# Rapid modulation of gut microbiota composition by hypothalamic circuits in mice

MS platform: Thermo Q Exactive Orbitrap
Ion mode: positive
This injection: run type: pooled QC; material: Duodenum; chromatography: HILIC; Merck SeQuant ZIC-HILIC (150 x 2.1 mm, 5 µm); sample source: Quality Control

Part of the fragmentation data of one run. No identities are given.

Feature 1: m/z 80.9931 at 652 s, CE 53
peaks <- data.frame(mzs = c(53.9979, 54.0342),
  intensities = c(411, 1000))

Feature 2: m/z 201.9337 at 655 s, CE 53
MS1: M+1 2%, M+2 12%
peaks <- data.frame(mzs = c(111.8667, 117.9319, 195.1135, 201.9341),
  intensities = c(46, 40, 42, 1000))

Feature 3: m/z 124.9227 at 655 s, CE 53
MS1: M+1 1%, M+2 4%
peaks <- data.frame(mzs = c(106.8496, 107.0606),
  intensities = c(757, 1000))

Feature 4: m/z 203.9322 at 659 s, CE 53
peaks <- data.frame(mzs = c(55.8978, 71.0605, 113.9234, 203.9312),
  intensities = c(304, 344, 353, 1000))

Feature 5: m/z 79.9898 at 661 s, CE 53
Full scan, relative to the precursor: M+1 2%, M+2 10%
peaks <- data.frame(mzs = c(59.5188, 60.0859, 62.8909, 64.2085, 69.6665),
  intensities = c(865, 1000, 820, 788, 826))

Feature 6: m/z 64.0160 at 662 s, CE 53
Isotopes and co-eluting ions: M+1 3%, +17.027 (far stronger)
peaks <- data.frame(mzs = c(64.0186),
  intensities = c(1000))

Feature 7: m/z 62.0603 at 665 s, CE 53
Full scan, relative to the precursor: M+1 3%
peaks <- data.frame(mzs = c(56.2089, 58.9113, 60.0864, 62.0603),
  intensities = c(29, 32, 28, 1000))

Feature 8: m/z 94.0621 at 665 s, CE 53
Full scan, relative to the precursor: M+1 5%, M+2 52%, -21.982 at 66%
peaks <- data.frame(mzs = c(52.0186, 61.0795, 94.0617),
  intensities = c(1000, 362, 470))

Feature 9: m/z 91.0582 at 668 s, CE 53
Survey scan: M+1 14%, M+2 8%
peaks <- data.frame(mzs = c(73.0842, 91.0584),
  intensities = c(1000, 439))

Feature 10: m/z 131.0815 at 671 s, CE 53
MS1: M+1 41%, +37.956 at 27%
peaks <- data.frame(mzs = c(90.0551),
  intensities = c(1000))

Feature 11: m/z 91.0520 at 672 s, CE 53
peaks <- data.frame(mzs = c(50.0155, 71.0684, 73.0843, 81.9976),
  intensities = c(77, 144, 1000, 81))

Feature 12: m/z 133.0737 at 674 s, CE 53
peaks <- data.frame(mzs = c(87.0554, 87.0999, 88.0587, 90.0551, 91.0583, 115.0699, 116.0540),
  intensities = c(22, 20, 51, 561, 1000, 35, 21))

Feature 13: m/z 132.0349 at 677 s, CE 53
peaks <- data.frame(mzs = c(87.0554, 90.0551, 114.0663),
  intensities = c(49, 1000, 30))

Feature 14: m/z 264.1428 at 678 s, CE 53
peaks <- data.frame(mzs = c(87.0552, 90.0551, 91.0583, 98.9843, 132.0769, 133.0811),
  intensities = c(23, 448, 202, 35, 1000, 670))

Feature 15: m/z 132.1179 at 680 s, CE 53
peaks <- data.frame(mzs = c(87.0554, 90.0551, 114.0664),
  intensities = c(43, 1000, 27))

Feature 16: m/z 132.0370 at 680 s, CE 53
peaks <- data.frame(mzs = c(87.0554, 90.0551, 114.0662),
  intensities = c(45, 1000, 26))

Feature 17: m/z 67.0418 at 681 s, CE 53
peaks <- data.frame(mzs = c(60.2565, 63.8242),
  intensities = c(907, 1000))

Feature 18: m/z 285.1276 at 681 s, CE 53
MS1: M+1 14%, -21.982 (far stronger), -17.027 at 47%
peaks <- data.frame(mzs = c(94.1938, 95.7680, 117.3590, 132.4727, 136.0483, 139.8404, 154.0588),
  intensities = c(39, 35, 36, 36, 733, 38, 1000))

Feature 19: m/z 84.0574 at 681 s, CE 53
peaks <- data.frame(mzs = c(56.0499, 62.3004, 75.2889),
  intensities = c(945, 1000, 824))

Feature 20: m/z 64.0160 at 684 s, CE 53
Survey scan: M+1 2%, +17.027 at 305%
peaks <- data.frame(mzs = c(59.1567, 60.7267, 61.9779, 64.0183),
  intensities = c(389, 482, 438, 1000))

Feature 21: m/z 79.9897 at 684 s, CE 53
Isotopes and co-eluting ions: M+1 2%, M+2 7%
peaks <- data.frame(mzs = c(52.2470, 65.8125, 66.1485, 69.6774, 72.5817, 73.3883, 78.2823),
  intensities = c(750, 788, 954, 978, 1000, 972, 890))

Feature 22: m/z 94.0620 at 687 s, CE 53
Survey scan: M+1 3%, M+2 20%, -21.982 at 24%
peaks <- data.frame(mzs = c(52.0185, 65.9476, 66.0335, 67.0414, 71.8791, 92.0024),
  intensities = c(1000, 646, 737, 667, 819, 774))

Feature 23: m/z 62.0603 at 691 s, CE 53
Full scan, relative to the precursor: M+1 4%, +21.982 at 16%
peaks <- data.frame(mzs = c(62.0603),
  intensities = c(1000))

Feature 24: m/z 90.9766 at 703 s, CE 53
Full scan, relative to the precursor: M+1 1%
peaks <- data.frame(mzs = c(50.0157, 71.0688, 73.0842, 76.0914),
  intensities = c(98, 106, 1000, 73))

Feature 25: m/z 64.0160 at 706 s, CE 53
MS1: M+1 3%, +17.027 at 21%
peaks <- data.frame(mzs = c(51.0288, 53.0951, 53.6835, 56.3056),
  intensities = c(857, 884, 866, 1000))

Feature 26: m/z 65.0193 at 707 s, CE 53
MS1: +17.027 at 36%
peaks <- data.frame(mzs = c(53.0504, 59.6605),
  intensities = c(977, 1000))

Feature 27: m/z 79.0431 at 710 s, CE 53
peaks <- data.frame(mzs = c(52.0186, 52.6160, 57.5022, 68.6370, 79.0425),
  intensities = c(1000, 42, 49, 48, 155))

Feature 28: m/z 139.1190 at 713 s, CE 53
peaks <- data.frame(mzs = c(74.0867, 92.1104),
  intensities = c(110, 1000))

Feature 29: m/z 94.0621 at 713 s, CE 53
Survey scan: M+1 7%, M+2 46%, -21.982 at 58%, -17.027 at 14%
peaks <- data.frame(mzs = c(52.0188, 53.0265, 77.0846),
  intensities = c(1000, 346, 380))

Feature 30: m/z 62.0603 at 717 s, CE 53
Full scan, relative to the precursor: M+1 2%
peaks <- data.frame(mzs = c(57.4715, 62.0604),
  intensities = c(98, 1000))

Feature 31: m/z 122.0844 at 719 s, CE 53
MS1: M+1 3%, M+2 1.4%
peaks <- data.frame(mzs = c(75.0757, 105.0701, 122.0847),
  intensities = c(1000, 73, 187))

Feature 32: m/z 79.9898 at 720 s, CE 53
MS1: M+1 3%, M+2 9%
peaks <- data.frame(mzs = c(51.7854, 52.0185, 54.0492, 54.6918, 57.3864, 58.3976),
  intensities = c(868, 1000, 956, 843, 980, 921))

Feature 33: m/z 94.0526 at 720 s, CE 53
peaks <- data.frame(mzs = c(52.0185, 53.0263, 64.8890, 94.0530),
  intensities = c(1000, 853, 491, 839))

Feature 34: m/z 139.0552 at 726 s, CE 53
peaks <- data.frame(mzs = c(68.0498, 74.0867, 77.0275, 81.9392, 92.0464, 92.1103, 139.0542),
  intensities = c(20, 100, 512, 22, 331, 1000, 24))

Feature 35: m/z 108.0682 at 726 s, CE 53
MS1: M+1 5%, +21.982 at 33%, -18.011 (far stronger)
peaks <- data.frame(mzs = c(62.9998, 75.8767, 102.8592),
  intensities = c(1000, 403, 568))

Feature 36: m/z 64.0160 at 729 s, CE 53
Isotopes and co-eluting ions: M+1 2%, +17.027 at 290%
peaks <- data.frame(mzs = c(51.3069, 52.3551, 52.7863, 64.0184),
  intensities = c(404, 338, 350, 1000))

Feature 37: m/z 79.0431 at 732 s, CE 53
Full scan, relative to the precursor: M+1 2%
peaks <- data.frame(mzs = c(52.0186, 64.5179, 79.0425),
  intensities = c(1000, 48, 57))

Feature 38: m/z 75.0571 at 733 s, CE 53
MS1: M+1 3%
peaks <- data.frame(mzs = c(63.5900, 66.8237, 71.8020, 75.0568),
  intensities = c(795, 801, 791, 1000))

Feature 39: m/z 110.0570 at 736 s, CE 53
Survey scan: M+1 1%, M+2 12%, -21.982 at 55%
peaks <- data.frame(mzs = c(55.0545, 65.0661, 70.0652, 82.0524, 83.0492, 83.0604),
  intensities = c(611, 416, 779, 814, 1000, 491))

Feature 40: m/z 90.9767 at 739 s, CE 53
peaks <- data.frame(mzs = c(50.0155, 73.0842),
  intensities = c(63, 1000))

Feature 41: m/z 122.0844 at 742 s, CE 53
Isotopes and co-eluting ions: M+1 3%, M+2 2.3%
peaks <- data.frame(mzs = c(75.0757, 105.0700, 122.0847),
  intensities = c(1000, 77, 200))

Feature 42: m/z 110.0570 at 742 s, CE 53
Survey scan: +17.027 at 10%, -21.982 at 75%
peaks <- data.frame(mzs = c(63.0484, 69.0450, 92.0013, 92.0464, 110.0608),
  intensities = c(1000, 71, 43, 187, 254))

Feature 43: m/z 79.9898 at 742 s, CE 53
peaks <- data.frame(mzs = c(62.0723, 67.9273, 75.2301, 77.9288),
  intensities = c(1000, 919, 846, 876))

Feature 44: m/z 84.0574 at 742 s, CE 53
peaks <- data.frame(mzs = c(56.0497, 60.0513, 67.0613),
  intensities = c(1000, 550, 588))

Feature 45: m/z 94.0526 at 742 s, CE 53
peaks <- data.frame(mzs = c(52.0186, 67.0417, 79.0822, 94.0523),
  intensities = c(1000, 839, 606, 841))

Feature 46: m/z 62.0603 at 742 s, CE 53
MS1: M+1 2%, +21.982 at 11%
peaks <- data.frame(mzs = c(50.3341, 50.6783, 50.7525, 51.4903, 51.5997, 52.6568, 52.8520, 53.1556, 53.7043, 53.9736, 54.2344, 54.3513, 55.7416, 57.6336, 58.5499, 62.0604),
  intensities = c(54, 53, 59, 54, 57, 52, 63, 48, 58, 57, 51, 54, 64, 61, 57, 1000))

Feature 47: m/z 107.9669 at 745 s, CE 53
peaks <- data.frame(mzs = c(58.9614, 62.9998, 92.0037, 104.1329),
  intensities = c(295, 523, 1000, 359))

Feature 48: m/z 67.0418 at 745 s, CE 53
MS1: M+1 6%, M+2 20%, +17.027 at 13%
peaks <- data.frame(mzs = c(53.2798, 53.9102, 61.9170),
  intensities = c(995, 943, 1000))

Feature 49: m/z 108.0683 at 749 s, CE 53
peaks <- data.frame(mzs = c(61.3223, 61.8856, 63.0000, 68.5489, 78.1471, 79.7386, 80.2214, 96.7920),
  intensities = c(461, 581, 1000, 547, 574, 530, 528, 733))

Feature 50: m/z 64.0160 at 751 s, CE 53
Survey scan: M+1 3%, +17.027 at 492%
peaks <- data.frame(mzs = c(50.8331, 64.0185),
  intensities = c(412, 1000))

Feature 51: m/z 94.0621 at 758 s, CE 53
peaks <- data.frame(mzs = c(52.0186, 53.0262, 53.9660, 60.1013),
  intensities = c(1000, 434, 382, 424))

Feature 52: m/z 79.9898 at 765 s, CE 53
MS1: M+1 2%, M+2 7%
peaks <- data.frame(mzs = c(53.0028, 69.5040, 73.4593),
  intensities = c(814, 799, 1000))

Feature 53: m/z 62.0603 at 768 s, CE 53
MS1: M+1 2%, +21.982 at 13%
peaks <- data.frame(mzs = c(50.0054, 50.2453, 50.6222, 51.9797, 52.1171, 52.1803, 52.8808, 53.3887, 54.5025, 55.6420, 55.9103, 56.5587, 56.7473, 57.2468, 57.2925, 57.3350, 58.9201, 59.9285, 62.0604),
  intensities = c(52, 63, 58, 52, 52, 54, 59, 61, 68, 51, 64, 55, 57, 54, 61, 63, 53, 51, 1000))

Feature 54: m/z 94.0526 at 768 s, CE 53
peaks <- data.frame(mzs = c(52.0186, 53.0264, 56.0383),
  intensities = c(763, 1000, 375))

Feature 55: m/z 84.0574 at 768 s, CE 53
peaks <- data.frame(mzs = c(56.0498, 82.1869),
  intensities = c(1000, 701))

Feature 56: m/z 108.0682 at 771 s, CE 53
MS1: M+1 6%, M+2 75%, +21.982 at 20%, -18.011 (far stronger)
peaks <- data.frame(mzs = c(52.8676, 53.3138, 62.9998, 83.4614, 92.0011),
  intensities = c(359, 391, 1000, 413, 505))

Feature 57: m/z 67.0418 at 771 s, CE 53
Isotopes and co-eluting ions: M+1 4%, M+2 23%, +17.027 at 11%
peaks <- data.frame(mzs = c(61.2708),
  intensities = c(1000))

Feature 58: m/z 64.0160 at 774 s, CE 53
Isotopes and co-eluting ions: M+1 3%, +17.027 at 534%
peaks <- data.frame(mzs = c(51.3774, 53.2653, 53.8990, 54.4208, 61.0740, 64.0186),
  intensities = c(312, 351, 282, 296, 344, 1000))

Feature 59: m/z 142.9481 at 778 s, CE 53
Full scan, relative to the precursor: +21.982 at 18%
peaks <- data.frame(mzs = c(56.0498, 61.0286, 92.0017, 97.0757, 102.0543),
  intensities = c(359, 743, 1000, 459, 440))

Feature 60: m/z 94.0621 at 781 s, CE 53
peaks <- data.frame(mzs = c(50.5068, 52.0186, 53.0261, 71.2374, 75.2418, 90.0230),
  intensities = c(421, 1000, 441, 485, 529, 505))

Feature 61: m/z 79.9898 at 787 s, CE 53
peaks <- data.frame(mzs = c(52.0186, 53.0221, 67.3320, 73.0229, 74.9430),
  intensities = c(1000, 807, 896, 745, 771))

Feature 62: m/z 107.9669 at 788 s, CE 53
peaks <- data.frame(mzs = c(52.9389, 63.0001, 65.1926, 67.3942, 78.2195, 83.4237),
  intensities = c(349, 1000, 381, 331, 376, 314))

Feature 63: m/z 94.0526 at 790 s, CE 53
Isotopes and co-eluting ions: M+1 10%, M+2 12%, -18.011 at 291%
peaks <- data.frame(mzs = c(52.0185, 56.1616, 68.4080, 68.8590, 77.1200, 89.5425, 92.4836, 94.0525),
  intensities = c(1000, 411, 375, 463, 406, 438, 395, 532))
